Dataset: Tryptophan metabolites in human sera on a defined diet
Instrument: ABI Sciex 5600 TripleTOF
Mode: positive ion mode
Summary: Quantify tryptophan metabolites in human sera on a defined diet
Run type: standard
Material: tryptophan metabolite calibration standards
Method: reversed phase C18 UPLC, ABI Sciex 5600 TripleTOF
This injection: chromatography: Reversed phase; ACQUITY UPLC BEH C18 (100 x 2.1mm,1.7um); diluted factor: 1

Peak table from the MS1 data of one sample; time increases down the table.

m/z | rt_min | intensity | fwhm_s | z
276.939 | 1.50 | 1.1e2 | 23 | -
195.139 | 1.50 | 1.0e2 | 44 | -
108.970 | 1.50 | 7.0e1 | 21 | -
245.914 | 1.54 | 2.3e2 | 7 | -
275.921 | 1.54 | 2.0e2 | 18 | -
156.081 | 1.54 | 7.2e1 | 23 | -
186.005 | 1.54 | 6.5e1 | 16 | -
201.911 | 1.54 | 5.8e1 | 37 | -
206.011 | 1.54 | 5.5e1 | 18 | -
143.951 | 1.54 | 5.5e1 | 28 | -
95.057 | 1.54 | 5.4e1 | 23 | -
230.129 | 1.57 | 7.9e1 | 21 | -
181.117 | 1.57 | 6.7e1 | 16 | -
169.924 | 1.57 | 6.3e1 | 18 | -
187.977 | 1.57 | 4.6e1 | 12 | -
166.977 | 1.57 | 4.4e1 | 9 | -
189.980 | 1.65 | 6.7e1 | 16 | -
107.095 | 1.65 | 6.5e1 | 18 | -
260.969 | 1.69 | 2.1e2 | 16 | -
185.947 | 1.69 | 1.9e2 | 21 | -
169.212 | 1.69 | 1.8e2 | 11 | -
381.328 | 1.69 | 1.7e2 | 16 | -
219.923 | 1.69 | 1.6e2 | 9 | -
234.116 | 1.69 | 1.5e2 | 9 | -
124.050 | 1.69 | 1.5e2 | 9 | -
214.922 | 1.69 | 1.5e2 | 25 | -
196.909 | 1.69 | 1.4e2 | 18 | -
182.982 | 1.69 | 1.4e2 | 30 | -
225.938 | 1.69 | 1.4e2 | 23 | -
125.977 | 1.69 | 1.4e2 | 16 | -
163.129 | 1.69 | 1.4e2 | 44 | -
230.916 | 1.69 | 1.4e2 | 23 | -
281.085 | 1.69 | 1.4e2 | 34 | -
145.049 | 1.69 | 1.4e2 | 18 | -
152.085 | 1.69 | 1.3e2 | 18 | -
177.075 | 1.69 | 1.3e2 | 21 | -
355.154 | 1.69 | 1.3e2 | 25 | -
132.115 | 1.69 | 1.3e2 | 25 | -
327.119 | 1.69 | 1.3e2 | 11 | -
253.983 | 1.69 | 1.2e2 | 32 | -
114.068 | 1.69 | 1.2e2 | 16 | -
276.946 | 1.69 | 1.1e2 | 28 | -
147.058 | 1.69 | 1.1e2 | 28 | -
210.960 | 1.69 | 1.1e2 | 25 | -
171.166 | 1.69 | 1.1e2 | 44 | -
141.108 | 1.69 | 1.0e2 | 14 | -
192.969 | 1.69 | 9.7e1 | 11 | -
242.918 | 1.69 | 9.4e1 | 23 | -
129.966 | 1.69 | 9.3e1 | 23 | -
367.349 | 1.69 | 9.3e1 | 7 | -
217.183 | 1.69 | 8.1e1 | 14 | -
102.064 | 1.69 | 8.0e1 | 21 | -
87.051 | 1.69 | 7.9e1 | 39 | -
172.881 | 1.69 | 7.6e1 | 16 | -
185.983 | 1.69 | 6.5e1 | 21 | -
131.963 | 1.69 | 5.8e1 | 28 | -
69.049 | 1.73 | 1.9e2 | 25 | -
128.078 | 1.73 | 1.7e2 | 80 | -
140.084 | 1.73 | 1.1e2 | 32 | -
245.917 | 1.73 | 1.0e2 | 18 | -
96.052 | 1.73 | 9.2e1 | 23 | -
74.065 | 1.73 | 8.8e1 | 85 | -
56.053 | 1.73 | 7.9e1 | 41 | -
56.945 | 1.73 | 7.3e1 | 18 | -
70.996 | 1.73 | 7.1e1 | 32 | -
68.998 | 1.73 | 6.7e1 | 57 | -
214.133 | 1.73 | 4.9e1 | 21 | -
71.054 | 1.73 | 4.3e1 | 37 | -
55.058 | 1.73 | 4.2e1 | 21 | -
464.499 | 1.77 | 2.4e2 | 16 | -
140.001 | 1.77 | 2.4e2 | 16 | -
313.181 | 1.77 | 2.1e2 | 23 | -
234.891 | 1.77 | 1.9e2 | 14 | -
241.913 | 1.77 | 1.9e2 | 71 | -
111.971 | 1.77 | 1.9e2 | 23 | -
355.114 | 1.77 | 1.9e2 | 18 | -
145.114 | 1.77 | 1.9e2 | 12 | -
101.949 | 1.77 | 1.8e2 | 85 | -
141.084 | 1.77 | 1.8e2 | 14 | -
177.001 | 1.77 | 1.8e2 | 39 | -
221.211 | 1.77 | 1.8e2 | 18 | -
181.952 | 1.77 | 1.7e2 | 16 | -
135.008 | 1.77 | 1.7e2 | 39 | -
286.957 | 1.77 | 1.7e2 | 14 | -
203.075 | 1.77 | 1.6e2 | 37 | -
385.359 | 1.77 | 1.6e2 | 9 | -
121.040 | 1.77 | 1.4e2 | 16 | -
153.071 | 1.77 | 1.3e2 | 32 | -
297.295 | 1.77 | 1.2e2 | 14 | -
104.018 | 1.77 | 1.1e2 | 18 | -
123.094 | 1.77 | 1.1e2 | 16 | -
131.943 | 1.77 | 1.0e2 | 30 | -
161.114 | 1.77 | 1.0e2 | 21 | -
237.968 | 1.77 | 9.8e1 | 55 | -
143.005 | 1.77 | 9.5e1 | 21 | -
169.070 | 1.77 | 9.3e1 | 16 | -
290.894 | 1.77 | 8.8e1 | 34 | -
121.076 | 1.77 | 8.7e1 | 44 | -
132.016 | 1.77 | 8.6e1 | 25 | -
116.118 | 1.77 | 8.5e1 | 23 | -
133.042 | 1.77 | 8.2e1 | 44 | -
88.083 | 1.77 | 7.9e1 | 34 | -
197.112 | 1.77 | 7.5e1 | 21 | -
107.059 | 1.77 | 7.0e1 | 25 | -
187.084 | 1.77 | 6.5e1 | 21 | -
81.944 | 1.77 | 6.1e1 | 34 | -
105.944 | 1.77 | 5.7e1 | 16 | -
173.979 | 1.77 | 5.7e1 | 34 | -
133.114 | 1.77 | 5.5e1 | 18 | -
120.092 | 1.77 | 5.2e1 | 30 | -
105.079 | 1.77 | 4.9e1 | 28 | -
371.149 | 1.80 | 1.9e2 | 30 | -
351.348 | 1.80 | 1.9e2 | 18 | -
84.003 | 1.80 | 1.3e2 | 28 | -
193.938 | 1.80 | 9.3e1 | 28 | -
270.311 | 1.80 | 9.0e1 | 18 | -
81.076 | 1.80 | 8.4e1 | 28 | -
226.288 | 1.80 | 8.4e1 | 44 | -
101.069 | 1.80 | 7.8e1 | 28 | -
187.000 | 1.80 | 7.4e1 | 23 | -
181.120 | 1.80 | 7.2e1 | 28 | -
72.085 | 1.80 | 6.1e1 | 23 | -
115.062 | 1.80 | 5.5e1 | 25 | -
105.965 | 1.80 | 5.2e1 | 25 | -
148.949 | 1.88 | 1.6e2 | 9 | -
293.893 | 1.88 | 9.8e1 | 18 | -
135.941 | 1.88 | 8.4e1 | 11 | -
133.942 | 1.92 | 9.9e1 | 34 | -
257.278 | 1.96 | 1.2e2 | 51 | -
327.118 | 1.96 | 9.6e1 | 18 | -
111.090 | 1.96 | 8.5e1 | 21 | -
262.034 | 2.00 | 1.4e2 | 11 | -
117.068 | 2.00 | 1.3e2 | 11 | -
224.097 | 2.03 | 1.0e2 | 55 | -
293.891 | 2.03 | 1.0e2 | 30 | -
211.169 | 2.03 | 7.6e1 | 30 | -
84.087 | 2.03 | 5.0e1 | 16 | -
184.116 | 2.07 | 7.5e1 | 39 | -
157.111 | 2.11 | 8.1e1 | 21 | -
166.105 | 2.11 | 7.1e1 | 57 | -
182.103 | 2.11 | 6.4e1 | 21 | -
141.177 | 2.15 | 1.1e2 | 11 | -
128.044 | 2.15 | 9.8e1 | 12 | -
242.916 | 2.15 | 8.9e1 | 25 | -
142.101 | 2.15 | 8.3e1 | 67 | -
140.976 | 2.15 | 8.3e1 | 34 | -
355.156 | 2.15 | 5.6e1 | 25 | -
201.030 | 2.15 | 5.1e1 | 21 | -
354.365 | 2.19 | 2.3e2 | 11 | -
177.003 | 2.19 | 1.4e2 | 25 | -
181.116 | 2.19 | 6.8e1 | 18 | -
180.123 | 2.19 | 6.4e1 | 14 | -
147.059 | 2.19 | 6.1e1 | 18 | -
243.992 | 2.19 | 6.0e1 | 18 | -
182.082 | 2.19 | 4.8e1 | 18 | -
195.138 | 2.23 | 1.2e2 | 14 | -
466.515 | 2.23 | 6.7e1 | 23 | -
191.126 | 2.23 | 6.0e1 | 44 | -
199.132 | 2.26 | 1.0e2 | 30 | -
123.094 | 2.26 | 8.5e1 | 18 | -
273.926 | 2.26 | 6.3e1 | 11 | -
141.107 | 2.30 | 7.6e1 | 16 | -
148.992 | 2.30 | 7.1e1 | 25 | -
199.191 | 2.30 | 6.7e1 | 37 | -
183.132 | 2.34 | 1.7e2 | 16 | -
158.135 | 2.34 | 1.6e2 | 16 | -
184.118 | 2.34 | 1.6e2 | 12 | -
256.923 | 2.34 | 1.4e2 | 37 | -
135.057 | 2.34 | 1.4e2 | 11 | -
253.985 | 2.34 | 1.4e2 | 11 | -
131.999 | 2.34 | 1.3e2 | 23 | -
355.114 | 2.34 | 1.2e2 | 46 | -
96.669 | 2.34 | 1.2e2 | 32 | -
226.984 | 2.34 | 1.2e2 | 11 | -
234.119 | 2.34 | 1.2e2 | 11 | -
119.098 | 2.34 | 1.1e2 | 41 | -
188.077 | 2.34 | 1.1e2 | 21 | -
200.096 | 2.34 | 1.1e2 | 60 | -
373.145 | 2.34 | 1.1e2 | 16 | -
148.111 | 2.34 | 9.8e1 | 30 | -
188.111 | 2.34 | 8.9e1 | 11 | -
97.110 | 2.34 | 8.6e1 | 32 | -
155.017 | 2.34 | 8.5e1 | 21 | -
181.143 | 2.34 | 8.4e1 | 37 | -
178.142 | 2.34 | 7.5e1 | 14 | -
84.087 | 2.34 | 4.6e1 | 23 | -
128.078 | 2.38 | 2.1e2 | 11 | -
129.983 | 2.38 | 1.9e2 | 14 | -
143.048 | 2.38 | 1.6e2 | 18 | -
145.064 | 2.38 | 1.6e2 | 25 | -
129.067 | 2.38 | 1.5e2 | 16 | -
139.977 | 2.38 | 1.3e2 | 16 | -
197.930 | 2.38 | 1.3e2 | 30 | -
147.128 | 2.38 | 1.3e2 | 30 | -
113.045 | 2.38 | 1.2e2 | 25 | -
138.996 | 2.38 | 1.2e2 | 18 | -
75.050 | 2.38 | 1.1e2 | 30 | -
152.085 | 2.38 | 1.1e2 | 25 | -
116.081 | 2.38 | 1.1e2 | 12 | -
141.996 | 2.38 | 1.0e2 | 28 | -
103.970 | 2.38 | 1.0e2 | 21 | -
102.961 | 2.38 | 9.5e1 | 23 | -
143.951 | 2.38 | 7.9e1 | 18 | -
114.065 | 2.38 | 7.8e1 | 30 | -
143.004 | 2.38 | 7.6e1 | 30 | -
174.001 | 2.38 | 6.5e1 | 21 | -
169.141 | 2.38 | 6.2e1 | 28 | -
107.095 | 2.38 | 5.7e1 | 23 | -
157.080 | 2.38 | 5.2e1 | 30 | -
217.182 | 2.38 | 5.0e1 | 18 | -
73.070 | 2.38 | 4.9e1 | 18 | -
205.108 | 2.42 | 2.4e2 | 30 | -
185.212 | 2.42 | 2.4e2 | 16 | -
313.182 | 2.42 | 2.4e2 | 51 | -
217.885 | 2.42 | 2.3e2 | 21 | -
117.080 | 2.42 | 2.3e2 | 12 | -
371.362 | 2.42 | 2.2e2 | 12 | -
173.099 | 2.42 | 2.1e2 | 16 | -
140.001 | 2.42 | 2.1e2 | 28 | -
158.099 | 2.42 | 2.0e2 | 9 | -
218.953 | 2.42 | 1.9e2 | 32 | -
122.109 | 2.42 | 1.9e2 | 12 | -
384.351 | 2.42 | 1.9e2 | 34 | -
138.069 | 2.42 | 1.8e2 | 21 | -
279.194 | 2.42 | 1.8e2 | 21 | -
207.198 | 2.42 | 1.8e2 | 7 | -
111.971 | 2.42 | 1.7e2 | 25 | -
179.004 | 2.42 | 1.7e2 | 34 | -
202.129 | 2.42 | 1.7e2 | 16 | -
135.008 | 2.42 | 1.7e2 | 28 | -
181.953 | 2.42 | 1.7e2 | 14 | -
198.100 | 2.42 | 1.6e2 | 14 | -
207.971 | 2.42 | 1.6e2 | 12 | -
223.933 | 2.42 | 1.6e2 | 28 | -
372.148 | 2.42 | 1.5e2 | 16 | -
229.241 | 2.42 | 1.5e2 | 14 | -
246.891 | 2.42 | 1.5e2 | 32 | -
155.986 | 2.42 | 1.5e2 | 12 | -
155.195 | 2.42 | 1.5e2 | 23 | -
153.108 | 2.42 | 1.4e2 | 23 | -
223.970 | 2.42 | 1.4e2 | 11 | -
172.997 | 2.42 | 1.4e2 | 21 | -
239.118 | 2.42 | 1.4e2 | 51 | -
197.983 | 2.42 | 1.4e2 | 44 | -
167.124 | 2.42 | 1.4e2 | 21 | -
124.052 | 2.42 | 1.4e2 | 48 | -
221.179 | 2.42 | 1.4e2 | 25 | -
179.126 | 2.42 | 1.3e2 | 41 | -
172.010 | 2.42 | 1.3e2 | 32 | -
464.495 | 2.42 | 1.3e2 | 18 | -
104.018 | 2.42 | 1.2e2 | 21 | -
111.053 | 2.42 | 1.2e2 | 23 | -
132.114 | 2.42 | 1.2e2 | 9 | -
170.138 | 2.42 | 1.1e2 | 9 | -
113.143 | 2.42 | 1.1e2 | 21 | -
368.351 | 2.42 | 1.1e2 | 14 | -
177.076 | 2.42 | 1.1e2 | 12 | -
156.082 | 2.42 | 1.1e2 | 23 | -
99.125 | 2.42 | 1.1e2 | 30 | -
151.127 | 2.42 | 1.1e2 | 39 | -
127.160 | 2.42 | 1.0e2 | 60 | -
186.133 | 2.42 | 1.0e2 | 30 | -
122.093 | 2.42 | 1.0e2 | 18 | -
85.108 | 2.42 | 1.0e2 | 25 | -
186.007 | 2.42 | 9.7e1 | 14 | -
215.997 | 2.42 | 9.5e1 | 83 | -
134.079 | 2.42 | 8.7e1 | 14 | -
81.077 | 2.42 | 8.6e1 | 18 | -
197.114 | 2.42 | 8.2e1 | 11 | -
169.214 | 2.42 | 8.1e1 | 34 | -
194.103 | 2.42 | 8.1e1 | 16 | -
120.092 | 2.42 | 7.4e1 | 53 | -
190.131 | 2.42 | 6.3e1 | 18 | -
102.064 | 2.42 | 6.3e1 | 30 | -
123.128 | 2.42 | 6.0e1 | 34 | -
127.066 | 2.46 | 2.3e2 | 18 | -
193.143 | 2.46 | 1.4e2 | 44 | -
137.075 | 2.46 | 1.1e2 | 53 | -
127.984 | 2.46 | 9.9e1 | 28 | -
193.117 | 2.46 | 9.7e1 | 14 | -
210.954 | 2.46 | 9.5e1 | 34 | -
117.067 | 2.46 | 8.8e1 | 14 | -
109.077 | 2.46 | 7.7e1 | 16 | -
150.042 | 2.46 | 6.0e1 | 23 | -
453.842 | 2.53 | 7.3e1 | 23 | -
242.284 | 2.57 | 1.1e2 | 44 | -
148.055 | 2.57 | 8.9e1 | 14 | -
232.143 | 2.57 | 6.3e1 | 25 | -
104.961 | 2.57 | 6.2e1 | 25 | -
191.955 | 2.65 | 1.7e2 | 11 | -
259.921 | 2.65 | 1.7e2 | 28 | -
139.053 | 2.65 | 1.3e2 | 11 | -
351.346 | 2.65 | 1.2e2 | 25 | -
224.094 | 2.65 | 1.2e2 | 39 | -
182.102 | 2.65 | 1.0e2 | 16 | -
247.920 | 2.65 | 8.9e1 | 14 | -
205.182 | 2.65 | 7.7e1 | 28 | -
162.991 | 2.65 | 6.7e1 | 14 | -
235.972 | 2.65 | 6.6e1 | 32 | -
237.898 | 2.65 | 5.9e1 | 16 | -
371.148 | 2.69 | 1.9e2 | 48 | -
145.064 | 2.69 | 1.8e2 | 9 | -
116.983 | 2.69 | 1.4e2 | 23 | -
171.098 | 2.69 | 1.3e2 | 23 | -
215.149 | 2.69 | 1.3e2 | 11 | -
239.264 | 2.69 | 1.2e2 | 32 | -
153.140 | 2.69 | 1.0e2 | 16 | -
167.972 | 2.69 | 9.7e1 | 46 | -
103.966 | 2.69 | 9.4e1 | 25 | -
166.107 | 2.69 | 9.0e1 | 21 | -
158.169 | 2.69 | 8.3e1 | 23 | -
177.183 | 2.69 | 7.3e1 | 53 | -
137.978 | 2.69 | 7.2e1 | 7 | -
95.980 | 2.69 | 6.2e1 | 14 | -
133.116 | 2.69 | 4.1e1 | 16 | -
198.134 | 2.69 | 3.9e1 | 11 | -
341.137 | 2.72 | 1.4e2 | 53 | -
181.117 | 2.72 | 7.6e1 | 16 | -
211.170 | 2.72 | 7.3e1 | 18 | -
107.095 | 2.72 | 5.8e1 | 16 | -
165.109 | 2.76 | 6.4e1 | 39 | -
140.976 | 2.80 | 7.2e1 | 37 | -
184.117 | 2.80 | 6.9e1 | 18 | -
71.054 | 2.80 | 4.2e1 | 34 | -
70.070 | 2.80 | 3.6e1 | 30 | -
187.080 | 2.84 | 2.4e2 | 18 | -
185.115 | 2.84 | 2.4e2 | 11 | -
270.312 | 2.84 | 2.3e2 | 16 | -
122.976 | 2.84 | 2.3e2 | 11 | -
122.109 | 2.84 | 2.3e2 | 9 | -
154.983 | 2.84 | 2.3e2 | 16 | -
218.130 | 2.84 | 2.2e2 | 18 | -
381.327 | 2.84 | 2.1e2 | 16 | -
218.890 | 2.84 | 2.0e2 | 14 | -
241.912 | 2.84 | 2.0e2 | 30 | -
225.113 | 2.84 | 2.0e2 | 21 | -
290.893 | 2.84 | 2.0e2 | 18 | -
383.341 | 2.84 | 1.9e2 | 11 | -
260.968 | 2.84 | 1.9e2 | 28 | -
98.991 | 2.84 | 1.8e2 | 11 | -
135.007 | 2.84 | 1.8e2 | 9 | -
195.968 | 2.84 | 1.8e2 | 18 | -
163.956 | 2.84 | 1.8e2 | 9 | -
141.083 | 2.84 | 1.8e2 | 28 | -
234.891 | 2.84 | 1.8e2 | 11 | -
151.937 | 2.84 | 1.8e2 | 9 | -
445.177 | 2.84 | 1.8e2 | 21 | -
169.115 | 2.84 | 1.7e2 | 16 | -
253.212 | 2.84 | 1.6e2 | 28 | -
115.096 | 2.84 | 1.6e2 | 14 | -
239.264 | 2.84 | 1.6e2 | 9 | -
213.947 | 2.84 | 1.6e2 | 14 | -
176.999 | 2.84 | 1.5e2 | 23 | -
278.940 | 2.84 | 1.5e2 | 14 | -
125.978 | 2.84 | 1.5e2 | 30 | -
104.079 | 2.84 | 1.5e2 | 16 | -
223.091 | 2.84 | 1.4e2 | 39 | -
143.948 | 2.84 | 1.3e2 | 18 | -
132.976 | 2.84 | 1.3e2 | 69 | -
243.995 | 2.84 | 1.3e2 | 46 | -
259.917 | 2.84 | 1.3e2 | 14 | -
178.143 | 2.84 | 1.3e2 | 12 | -
165.079 | 2.84 | 1.2e2 | 14 | -
101.069 | 2.84 | 1.1e2 | 18 | -
153.070 | 2.84 | 1.1e2 | 28 | -
193.940 | 2.84 | 1.1e2 | 46 | -
225.940 | 2.84 | 1.1e2 | 32 | -
154.101 | 2.84 | 9.8e1 | 16 | -
194.104 | 2.84 | 9.4e1 | 16 | -
132.016 | 2.84 | 9.1e1 | 51 | -
111.127 | 2.84 | 9.0e1 | 64 | -
107.060 | 2.84 | 9.0e1 | 14 | -
197.110 | 2.84 | 8.9e1 | 41 | -
392.340 | 2.84 | 8.6e1 | 14 | -
137.146 | 2.84 | 8.3e1 | 41 | -
121.075 | 2.84 | 7.8e1 | 23 | -
111.089 | 2.84 | 7.5e1 | 25 | -
122.092 | 2.84 | 7.4e1 | 25 | -
105.079 | 2.84 | 7.3e1 | 71 | -
100.121 | 2.84 | 7.1e1 | 7 | -
190.128 | 2.84 | 7.1e1 | 32 | -
97.109 | 2.84 | 7.0e1 | 30 | -
115.062 | 2.84 | 6.8e1 | 23 | -
173.149 | 2.84 | 6.8e1 | 14 | -
172.879 | 2.84 | 6.8e1 | 16 | -
147.965 | 2.84 | 5.8e1 | 48 | -
113.068 | 2.84 | 5.5e1 | 21 | -
130.019 | 2.84 | 5.4e1 | 14 | -
281.083 | 2.84 | 5.3e1 | 14 | -
128.082 | 2.88 | 1.9e2 | 41 | -
109.111 | 2.88 | 1.6e2 | 21 | -
84.003 | 2.88 | 1.6e2 | 41 | -
115.951 | 2.88 | 1.6e2 | 21 | -
223.932 | 2.88 | 1.5e2 | 14 | -
371.364 | 2.88 | 9.1e1 | 21 | -
122.072 | 2.88 | 7.4e1 | 34 | -
135.130 | 2.88 | 7.0e1 | 39 | -
147.059 | 2.88 | 6.2e1 | 23 | -
168.081 | 2.88 | 5.9e1 | 9 | -
123.129 | 2.88 | 5.8e1 | 18 | -
